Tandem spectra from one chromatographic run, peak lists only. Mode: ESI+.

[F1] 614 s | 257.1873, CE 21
+ (<4%) at m/z 195.0121.
++++ (>50%) at m/z 257.1876.

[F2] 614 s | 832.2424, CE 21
++ (4-15%) at m/z 149.0450	158.9646	170.1904	217.0774	221.0841	239.0957	281.0518	341.0171	429.0877	503.1057.
+++ (15-50%) at m/z 184.0736	299.0622.
++++ (>50%) at m/z 355.0701	832.2396.

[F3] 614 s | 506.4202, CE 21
++++ (>50%) at m/z 74.9619	102.1280	103.1304	120.1596	169.9568	176.9421	242.7929	259.2686	272.8747.

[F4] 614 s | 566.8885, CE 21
+++ (15-50%) at m/z 309.3246.
++++ (>50%) at m/z 158.9641	202.0664	281.2953	282.2789	282.2971	283.2820	299.3057	300.3082	310.3098	310.3295	311.3125	327.3373	328.3398.

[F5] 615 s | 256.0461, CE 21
++ (4-15%) at m/z 88.0757	125.1073.
++++ (>50%) at m/z 194.0093	256.0460.

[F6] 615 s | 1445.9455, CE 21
+++ (15-50%) at m/z 335.8225	647.3080	688.5820	996.4297	1032.1274.
++++ (>50%) at m/z 278.9405	296.9505	575.5039	576.5063	853.4321	854.4340	871.4421	872.4488	1445.9387.

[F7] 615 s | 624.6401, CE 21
+++ (15-50%) at m/z 99.9846	167.0302	197.8733	261.2291	322.7402	325.3707	566.5692	569.3210	598.0151.
++++ (>50%) at m/z 88.1120	513.2555.

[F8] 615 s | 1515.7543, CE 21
++++ (>50%) at m/z 157.4252	193.0778	220.8783	248.8233	254.8425	439.8600	790.4026	1369.4547.

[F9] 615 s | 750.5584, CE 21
++++ (>50%) at m/z 88.1120	750.5581.

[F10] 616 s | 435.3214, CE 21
+++ (15-50%) at m/z 69.0579	90.0107	102.0126	172.1942	207.7649	214.2327	264.8639	272.8690.
++++ (>50%) at m/z 435.3250.

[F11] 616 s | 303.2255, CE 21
++ (4-15%) at m/z 58.7394	88.1122	117.0672	143.5676.
++++ (>50%) at m/z 102.1277.

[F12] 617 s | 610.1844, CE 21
++ (4-15%) at m/z 123.0140	139.0734	281.0528.
++++ (>50%) at m/z 355.0704	610.1821.

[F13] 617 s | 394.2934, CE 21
+++ (15-50%) at m/z 102.1309	149.0239	150.0266	190.7970	246.2280.
++++ (>50%) at m/z 209.1172.

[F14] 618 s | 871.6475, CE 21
++ (4-15%) at m/z 142.8320	173.8284	231.0805	307.0815	537.4895	585.2421.
+++ (15-50%) at m/z 184.0737.
++++ (>50%) at m/z 209.2013.

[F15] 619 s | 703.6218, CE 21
+ (<4%) at m/z 158.9652	202.0898	313.2749	364.0090	435.7097	590.3478	665.7361.
++ (4-15%) at m/z 184.0730.
++++ (>50%) at m/z 703.6213.

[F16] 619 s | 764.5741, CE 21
+++ (15-50%) at m/z 764.5740.
++++ (>50%) at m/z 102.1276.

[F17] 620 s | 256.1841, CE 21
+ (<4%) at m/z 125.1073.
++ (4-15%) at m/z 194.0094.
++++ (>50%) at m/z 256.1841.

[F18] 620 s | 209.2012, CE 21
+ (<4%) at m/z 167.0339.
++ (4-15%) at m/z 149.0234.
++++ (>50%) at m/z 209.2011.

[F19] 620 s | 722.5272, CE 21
+ (<4%) at m/z 93.0004	227.2323	337.8692	371.2708	435.4156	481.2944	518.3915	572.0569	608.3918.
++ (4-15%) at m/z 495.2654.
+++ (15-50%) at m/z 551.3277	607.3901	663.4534.
++++ (>50%) at m/z 722.5270.

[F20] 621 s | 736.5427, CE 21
+ (<4%) at m/z 102.1274	213.0206	532.3108.
++ (4-15%) at m/z 495.2649	551.3270	607.3932	663.4508.
++++ (>50%) at m/z 736.5421.

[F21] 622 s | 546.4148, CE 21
+++ (15-50%) at m/z 57.9375	58.9925	141.9202	175.1306.
++++ (>50%) at m/z 156.1385	158.9642.

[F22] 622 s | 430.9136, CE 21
+ (<4%) at m/z 64.9756	70.0939	84.8715	98.9844	311.2955	311.9300	356.0372.
++ (4-15%) at m/z 60.0808.
+++ (15-50%) at m/z 64.9773	430.9152.
++++ (>50%) at m/z 158.9640.

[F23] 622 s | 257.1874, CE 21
+ (<4%) at m/z 60.9881	136.8251	178.8809	194.0100	195.0122	196.0051.
++++ (>50%) at m/z 257.1875.

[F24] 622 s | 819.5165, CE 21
+++ (15-50%) at m/z 102.1277	144.1183	176.0340	178.0080	178.8222	449.7784	695.6071	745.9651	803.7531.
++++ (>50%) at m/z 156.1747.

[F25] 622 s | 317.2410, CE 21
++ (4-15%) at m/z 99.8551	121.9506	176.0138	246.7765.
++++ (>50%) at m/z 102.1277.

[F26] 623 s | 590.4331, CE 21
++ (4-15%) at m/z 103.9666	280.0238.
+++ (15-50%) at m/z 64.9778	81.8933	98.9548	110.0420	193.9851	212.9185	226.9467	293.7220	590.4310.
++++ (>50%) at m/z 102.1277.

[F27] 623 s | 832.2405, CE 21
++ (4-15%) at m/z 102.8553	170.1539	184.0736	202.0896	244.9886	281.0520	359.0285	429.0891	607.3887	622.8742.
+++ (15-50%) at m/z 221.0848	299.0618.
++++ (>50%) at m/z 355.0697	832.2387.

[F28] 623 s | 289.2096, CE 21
+++ (15-50%) at m/z 142.8315	158.9643	218.0362.
++++ (>50%) at m/z 88.1120.

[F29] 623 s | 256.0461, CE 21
++ (4-15%) at m/z 125.1073.
++++ (>50%) at m/z 194.0092	256.0460.

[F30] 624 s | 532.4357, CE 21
+++ (15-50%) at m/z 60.3139	62.1105	75.7887	75.8047	84.8648	99.5509	104.3763	128.5283	134.1899	200.4036	205.6108	220.8195	279.5605.
++++ (>50%) at m/z 142.1227.

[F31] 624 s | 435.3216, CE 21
+++ (15-50%) at m/z 50.0082	58.9180	101.8761	163.9517	182.9956	214.0366	238.9698	309.0949	379.2891.
++++ (>50%) at m/z 435.3267.

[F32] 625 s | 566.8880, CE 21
+++ (15-50%) at m/z 158.9638	282.2983	300.3086	309.3271	310.3100	310.3300	327.3390	430.9132.
++++ (>50%) at m/z 203.0852	282.2790	283.2827	299.3062	311.3140	328.3408.

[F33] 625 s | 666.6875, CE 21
++ (4-15%) at m/z 105.8948	112.9055	118.1259	156.9445	174.0272	330.2447	372.7235	441.9729	477.8279	554.3395	610.4031.
+++ (15-50%) at m/z 565.5673	666.6862.
++++ (>50%) at m/z 102.1277.

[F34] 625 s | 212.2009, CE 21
+ (<4%) at m/z 70.0650	72.0808	84.0807	86.0965	97.1013	98.0964	100.1120	112.1119	154.1587	158.9813	170.1541.
++ (4-15%) at m/z 140.1435	152.1432.
++++ (>50%) at m/z 212.2008.

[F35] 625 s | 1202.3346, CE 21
+++ (15-50%) at m/z 149.0448	225.0429	239.0947	281.0513	341.0178	356.0704	359.0281	360.0291	415.0363	430.0898.
++++ (>50%) at m/z 221.0843	299.0616	355.0701	429.0894.

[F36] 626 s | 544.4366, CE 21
++++ (>50%) at m/z 66.0276	154.1592	158.9640	167.9932	227.0838	300.2967	498.0588.

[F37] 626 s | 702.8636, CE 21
+++ (15-50%) at m/z 161.9689	238.9653	284.7203	308.3564	315.8088	431.1740	579.3137.
++++ (>50%) at m/z 158.9638	184.0731	209.7641	430.9141.

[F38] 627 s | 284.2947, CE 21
+ (<4%) at m/z 284.0561.
++++ (>50%) at m/z 284.2947.

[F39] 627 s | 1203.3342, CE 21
+++ (15-50%) at m/z 272.7292.
++++ (>50%) at m/z 202.0897	221.0849	301.0578	330.9771	355.0720	356.0725	431.0851	764.0660	1122.6854	1183.8225.

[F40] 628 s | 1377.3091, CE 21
++++ (>50%) at m/z 429.0211	519.2019	549.4855	577.5134.

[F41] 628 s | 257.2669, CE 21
+ (<4%) at m/z 54.9138	68.9584	154.1221	195.0126	196.0051	217.2250	223.0520	252.3150.
++++ (>50%) at m/z 257.2668.

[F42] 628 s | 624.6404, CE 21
+++ (15-50%) at m/z 73.8790	127.9045	239.0949	293.2529	313.9666	389.3793	513.2545	516.9554	566.5674	566.9896	569.3199	621.8713.
++++ (>50%) at m/z 88.1121.

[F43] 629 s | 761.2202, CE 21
+ (<4%) at m/z 185.0765	199.9077	241.8611	299.0620	348.0366	348.1689	494.7631	735.3098.
++ (4-15%) at m/z 80.9481	158.9644.
+++ (15-50%) at m/z 761.2209.
++++ (>50%) at m/z 184.0734.

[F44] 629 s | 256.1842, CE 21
+ (<4%) at m/z 125.1073.
++ (4-15%) at m/z 194.0092.
++++ (>50%) at m/z 256.1841.

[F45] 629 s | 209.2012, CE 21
+ (<4%) at m/z 167.0338.
++ (4-15%) at m/z 149.0232.
++++ (>50%) at m/z 209.2010.

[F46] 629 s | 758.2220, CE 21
+ (<4%) at m/z 717.6165.
++ (4-15%) at m/z 149.0449	221.0847	239.0947	281.0513	341.0177	355.0697	359.0287	415.0373	503.1075.
+++ (15-50%) at m/z 184.0736	299.0622	429.0893.
++++ (>50%) at m/z 758.2217.

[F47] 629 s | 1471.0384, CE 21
+++ (15-50%) at m/z 394.0944.
++++ (>50%) at m/z 278.9405	356.9523	472.8666	575.5035	576.5047	601.5190	602.5198	627.5349	628.5356	897.4614	1455.0302.

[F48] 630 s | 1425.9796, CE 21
+ (<4%) at m/z 241.7867.
++ (4-15%) at m/z 169.9170	202.0899	256.9597	388.6937	603.5368	917.0989	1312.6700.
+++ (15-50%) at m/z 274.9690	575.5021	577.5194	849.4669	851.4797.
++++ (>50%) at m/z 1425.9730.

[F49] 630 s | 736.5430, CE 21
+ (<4%) at m/z 83.0951	213.7973	226.1188	394.3338	413.2635	479.8606	580.6212	673.3383.
++ (4-15%) at m/z 495.2661	551.3285	607.3917.
+++ (15-50%) at m/z 663.4520.
++++ (>50%) at m/z 736.5425.

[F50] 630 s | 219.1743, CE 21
+ (<4%) at m/z 177.0904.
++++ (>50%) at m/z 219.1743.

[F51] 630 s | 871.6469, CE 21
++ (4-15%) at m/z 94.8879	94.9366	146.0751	158.1556	253.2283	278.2926.
+++ (15-50%) at m/z 127.9635	184.0735	461.8394.
++++ (>50%) at m/z 209.2012.

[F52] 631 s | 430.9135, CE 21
+ (<4%) at m/z 54.9808	98.9843	120.0431	261.0750	287.9613	329.4030	350.8600.
++ (4-15%) at m/z 60.0808	64.9774	208.9534	361.0276.
+++ (15-50%) at m/z 430.9149.
++++ (>50%) at m/z 158.9640.

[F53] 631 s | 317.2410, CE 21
++ (4-15%) at m/z 56.0455	57.0855	123.9111	263.0649.
++++ (>50%) at m/z 102.1277.

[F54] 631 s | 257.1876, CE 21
+ (<4%) at m/z 53.9933	57.9364	146.8532	153.9039	177.2265	194.0090	195.0124	196.0045.
++++ (>50%) at m/z 257.1876.

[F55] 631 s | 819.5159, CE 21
++++ (>50%) at m/z 96.9760	102.1277	156.1748	269.8241	351.2083	429.2386	809.1944.

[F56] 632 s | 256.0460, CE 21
++ (4-15%) at m/z 88.0756	102.0913	125.1072.
++++ (>50%) at m/z 194.0092	256.0459.

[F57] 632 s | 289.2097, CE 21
++ (4-15%) at m/z 283.0359.
++++ (>50%) at m/z 88.1121.

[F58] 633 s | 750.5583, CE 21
++++ (>50%) at m/z 88.1120	750.5580.

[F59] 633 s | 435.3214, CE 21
+++ (15-50%) at m/z 62.9675	98.9846	250.8774	264.0144.
++++ (>50%) at m/z 435.3239.

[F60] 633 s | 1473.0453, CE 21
++ (4-15%) at m/z 198.9745	717.4456	722.3837	1088.3094.
+++ (15-50%) at m/z 265.2536	296.9506	853.4324	1386.9543.
++++ (>50%) at m/z 278.9401	575.5021	603.5319	871.4465	881.4629	899.4779.

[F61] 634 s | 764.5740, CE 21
+++ (15-50%) at m/z 764.5737.
++++ (>50%) at m/z 102.1276.

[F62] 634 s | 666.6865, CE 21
++ (4-15%) at m/z 85.9013	95.9961	327.8766	373.9488	389.8084	439.6566	498.2709	509.5593	565.5658	585.3077	593.5941	611.1376.
+++ (15-50%) at m/z 666.6868.
++++ (>50%) at m/z 102.1277.

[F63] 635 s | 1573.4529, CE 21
+++ (15-50%) at m/z 165.2740	196.8945	283.0186	390.2990	578.0235	1130.7640	1155.3837	1257.9427.
++++ (>50%) at m/z 203.0850.

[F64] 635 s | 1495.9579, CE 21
+++ (15-50%) at m/z 186.8881	599.2096	601.5176	603.5336	621.1939	965.5887	1154.4308	1214.7089	1480.0070.
++++ (>50%) at m/z 875.4177	876.4205	903.4488	904.4534	1495.9612.

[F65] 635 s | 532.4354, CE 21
+++ (15-50%) at m/z 103.8846	121.1357	201.2149	317.3887	518.4457.
++++ (>50%) at m/z 142.1227.

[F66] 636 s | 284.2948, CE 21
+ (<4%) at m/z 284.0550.
++++ (>50%) at m/z 284.2946.

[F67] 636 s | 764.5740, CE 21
++ (4-15%) at m/z 143.0402	277.8426	442.8619	557.5931.
+++ (15-50%) at m/z 103.1310	137.8632	516.1883	733.7197.
++++ (>50%) at m/z 102.1277.

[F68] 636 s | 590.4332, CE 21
++ (4-15%) at m/z 93.9379	94.9504	111.9627	159.1201	385.3697.
+++ (15-50%) at m/z 590.4288.
++++ (>50%) at m/z 102.1277.

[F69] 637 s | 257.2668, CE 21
+ (<4%) at m/z 195.0126	196.0054.
++++ (>50%) at m/z 257.2668.

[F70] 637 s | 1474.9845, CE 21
+ (<4%) at m/z 602.5192	604.5366	853.4455.
++ (4-15%) at m/z 202.0666	278.9404	296.9511	575.5009	603.5276	854.4354	871.4495	872.4485	899.4797	900.4789.
++++ (>50%) at m/z 1474.9762.

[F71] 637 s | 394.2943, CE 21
+++ (15-50%) at m/z 114.0442	149.0233	150.0266	151.0281	166.2109	211.0282	385.9717.
++++ (>50%) at m/z 209.1174	394.2999.

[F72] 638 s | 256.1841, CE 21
+ (<4%) at m/z 88.0757	125.1072	157.0794.
++ (4-15%) at m/z 194.0092.
++++ (>50%) at m/z 256.1841.

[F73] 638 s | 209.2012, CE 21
+ (<4%) at m/z 167.0337.
++ (4-15%) at m/z 149.0233.
++++ (>50%) at m/z 209.2010.

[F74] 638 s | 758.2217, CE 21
++ (4-15%) at m/z 149.0450	184.0735	221.0845	225.0431	239.0948	341.0176	355.0696	415.0365	429.0894	503.1053.
+++ (15-50%) at m/z 281.0510	299.0623	359.0287.
++++ (>50%) at m/z 758.2214.

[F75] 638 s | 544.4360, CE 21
++++ (>50%) at m/z 69.9844	108.0023	158.9642	227.0837	279.2278.

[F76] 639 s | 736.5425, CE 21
+ (<4%) at m/z 118.0956	126.9015	203.8327	337.1659	400.7540	449.2994	495.2647	713.4114.
++ (4-15%) at m/z 551.3285	607.3907	663.4523.
++++ (>50%) at m/z 736.5424.

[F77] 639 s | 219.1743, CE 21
+ (<4%) at m/z 48.9251	65.9466	76.0189	119.0686.
++++ (>50%) at m/z 219.1743.

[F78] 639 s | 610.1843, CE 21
++ (4-15%) at m/z 110.1083	168.9196	193.2259	299.3057	326.7989	537.5356.
+++ (15-50%) at m/z 299.0624.
++++ (>50%) at m/z 355.0694	610.1829.

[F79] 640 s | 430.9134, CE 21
+ (<4%) at m/z 55.0474	67.0831	99.8900	121.9633	205.2112	209.8217	246.1287	253.2045.
++ (4-15%) at m/z 60.0809	64.9775.
+++ (15-50%) at m/z 430.9138.
++++ (>50%) at m/z 158.9641.

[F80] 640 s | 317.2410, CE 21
++ (4-15%) at m/z 55.9851	63.0946	84.0322	145.0350	165.8062	218.0987.
++++ (>50%) at m/z 102.1277.

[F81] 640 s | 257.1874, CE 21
+ (<4%) at m/z 106.0908	108.8527	161.9877	194.0101	195.0116.
++++ (>50%) at m/z 257.1876.

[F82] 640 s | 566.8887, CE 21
+++ (15-50%) at m/z 94.8595	108.9064	158.9642	282.2980	299.3054	300.3087	430.9139.
++++ (>50%) at m/z 282.2797	283.2821	310.3099	310.3302	311.3136	327.3367	328.3403.

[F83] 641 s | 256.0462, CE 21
++ (4-15%) at m/z 88.0757	125.1073.
++++ (>50%) at m/z 194.0094	256.0462.

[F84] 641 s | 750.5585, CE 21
++++ (>50%) at m/z 88.1120	750.5583.

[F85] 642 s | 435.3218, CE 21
+++ (15-50%) at m/z 83.8895	107.8683	297.9356.
++++ (>50%) at m/z 435.3259.

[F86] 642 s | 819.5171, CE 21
++++ (>50%) at m/z 152.0312	156.1749	157.8956	342.3841	429.2400	471.1688.

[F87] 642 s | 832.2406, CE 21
++ (4-15%) at m/z 87.1201	184.0728	239.0950	253.8730	281.0520	415.0362	669.2426.
+++ (15-50%) at m/z 299.0619	355.0698.
++++ (>50%) at m/z 832.2397.

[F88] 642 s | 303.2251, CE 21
++ (4-15%) at m/z 58.9614	92.0794.
++++ (>50%) at m/z 102.1278.

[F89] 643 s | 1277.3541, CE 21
+++ (15-50%) at m/z 149.0448	225.0430	239.0949	281.0510	300.0627	341.0177	356.0702	357.0675	359.0283	415.0370	429.0887.
++++ (>50%) at m/z 221.0843	299.0618	355.0700.

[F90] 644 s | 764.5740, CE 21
+++ (15-50%) at m/z 764.5744.
++++ (>50%) at m/z 102.1277.

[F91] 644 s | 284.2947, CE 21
+ (<4%) at m/z 284.0558.
++++ (>50%) at m/z 284.2946.

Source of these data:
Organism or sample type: Homo sapiens; human cytomegalovirus
Mass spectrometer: Thermo Orbitrap Exploris 240
Dose: 100 ug/mL
Method: positive mode, reversed phase C18
Time: 72 hours post infection
Material: cultured primary fibroblast cells
Strain: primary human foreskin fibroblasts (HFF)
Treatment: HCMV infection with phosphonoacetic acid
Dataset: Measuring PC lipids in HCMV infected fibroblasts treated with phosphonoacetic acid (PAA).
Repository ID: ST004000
